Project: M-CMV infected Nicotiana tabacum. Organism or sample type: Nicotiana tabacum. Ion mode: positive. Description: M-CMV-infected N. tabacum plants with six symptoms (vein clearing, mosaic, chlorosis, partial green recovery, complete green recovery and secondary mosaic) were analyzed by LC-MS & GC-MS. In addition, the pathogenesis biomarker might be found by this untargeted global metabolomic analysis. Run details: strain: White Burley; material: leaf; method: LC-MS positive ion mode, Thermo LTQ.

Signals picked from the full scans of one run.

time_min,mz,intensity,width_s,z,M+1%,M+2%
2.75,309.3,2.0e4,5,-,-,-
2.75,495.1,1.9e4,3,-,-,-
2.75,640.5,1.7e4,5,-,-,-
2.76,377.3,3.8e4,2,-,-,-
2.76,378.3,1.8e4,3,-,-,-
2.76,327.3,1.7e4,5,-,-,-
2.77,616.1,7.5e4,2,-,-,-
2.77,618.2,3.7e4,2,1,44,-
2.77,332.2,2.1e4,3,-,-,-
2.77,415.5,2.0e4,5,-,-,-
2.77,654.1,1.8e4,3,-,-,-
2.77,497.9,1.7e4,5,-,-,-
2.77,504.0,1.6e4,2,-,-,-
2.77,591.3,1.6e4,4,-,-,-
2.77,274.9,6.2e4,2,1,26,-
2.77,507.9,6.1e4,2,-,-,-
2.77,480.0,5.6e4,2,1,27,-
2.77,331.2,5.3e4,3,-,-,-
2.77,482.4,4.1e4,2,1,30,-
2.77,486.1,3.4e4,3,-,-,-
2.77,283.9,2.5e4,2,-,-,-
2.77,617.4,2.4e4,2,-,-,-
2.77,368.2,2.3e4,3,-,-,-
2.77,641.2,2.2e4,4,1,45,-
2.77,589.9,2.1e4,2,-,-,-
2.77,350.4,2.1e4,4,-,-,-
2.77,606.2,2.0e4,2,-,-,-
2.77,658.0,1.9e4,3,-,-,-
2.77,620.3,1.9e4,2,1,50,-
2.77,259.3,1.9e4,5,-,-,-
2.77,283.0,1.8e4,5,-,-,-
2.77,751.7,1.7e4,3,-,-,-
2.77,496.2,1.6e4,2,-,-,-
2.77,387.2,1.6e4,4,-,-,-
2.77,509.3,1.5e4,7,-,-,-
2.77,417.5,1.4e4,5,-,-,-
2.78,224.1,7.9e4,2,1,21,-
2.78,82.8,6.6e4,3,-,-,-
2.78,849.8,5.6e4,2,-,-,-
2.78,427.5,4.5e4,3,-,-,-
2.78,583.3,3.3e4,1,1,45,-
2.78,538.5,3.2e4,2,-,-,-
2.78,230.3,3.2e4,3,-,-,-
2.78,488.1,3.1e4,2,-,-,-
2.78,351.0,2.8e4,3,-,-,-
2.78,385.9,2.3e4,2,-,-,-
2.78,540.1,2.1e4,3,-,-,-
2.78,157.1,2.1e4,19,-,-,-
2.78,589.5,2.1e4,2,-,-,-
2.78,510.1,2.0e4,4,-,-,-
2.78,259.8,1.9e4,2,-,-,-
2.78,334.1,1.7e4,3,-,-,-
2.78,156.1,1.6e4,4,-,-,-
2.78,662.7,1.6e4,2,-,-,-
2.78,474.3,1.5e4,3,-,-,-
2.78,664.0,1.5e4,2,1,33,-
2.78,610.2,1.5e4,9,-,-,-
2.78,856.7,1.5e4,2,-,-,-
2.78,651.3,1.5e4,2,-,-,-
2.79,231.9,5.6e4,2,-,-,-
2.79,340.3,3.0e4,2,-,-,-
2.79,353.9,3.0e4,3,-,-,-
2.79,376.1,2.9e4,3,-,-,-
2.79,498.3,2.4e4,7,-,-,-
2.79,464.1,2.1e4,3,-,-,-
2.79,420.6,1.6e4,3,-,-,-
2.79,502.1,1.5e4,8,-,-,-
2.80,445.4,2.3e4,5,-,-,-
2.80,440.3,5.1e4,3,-,-,-
2.80,282.1,3.7e4,2,-,-,-
2.80,379.3,3.1e4,3,-,-,-
2.80,640.8,2.4e4,3,-,-,-
2.81,374.2,7.2e4,2,-,-,-
2.81,358.3,3.8e4,2,-,-,-
2.82,429.3,5.4e4,2,-,-,-
2.82,162.1,1.9e4,11,-,-,-
2.82,191.2,1.6e4,4,-,-,-
2.82,983.6,1.5e4,2,-,-,-
2.82,353.2,5.6e4,2,1,25,-
2.82,174.1,4.0e4,4,-,-,-
2.82,309.3,2.7e4,4,-,-,-
2.82,798.7,2.6e4,2,-,-,-
2.82,492.3,2.4e4,3,-,-,-
2.82,491.2,2.3e4,2,-,-,-
2.82,588.2,2.0e4,2,1,57,-
2.82,502.9,1.7e4,6,-,-,-
2.82,452.1,1.6e4,3,-,-,-
2.83,266.1,5.9e4,2,1,18,18
2.83,375.2,3.8e4,3,-,-,-
2.83,442.1,3.7e4,2,1,36,-
2.83,184.1,3.3e4,11,-,-,-
2.83,799.3,2.0e4,3,1,46,-
2.83,428.1,1.9e4,4,-,-,-
2.83,725.1,1.7e4,2,-,-,-
2.84,317.2,3.4e4,2,-,-,-
2.84,134.1,2.5e4,47,-,-,-
2.84,302.2,2.4e4,4,-,-,-
2.84,455.0,1.7e4,3,-,-,-
2.84,348.0,1.7e4,2,-,-,-
2.84,517.2,1.6e4,7,-,-,-
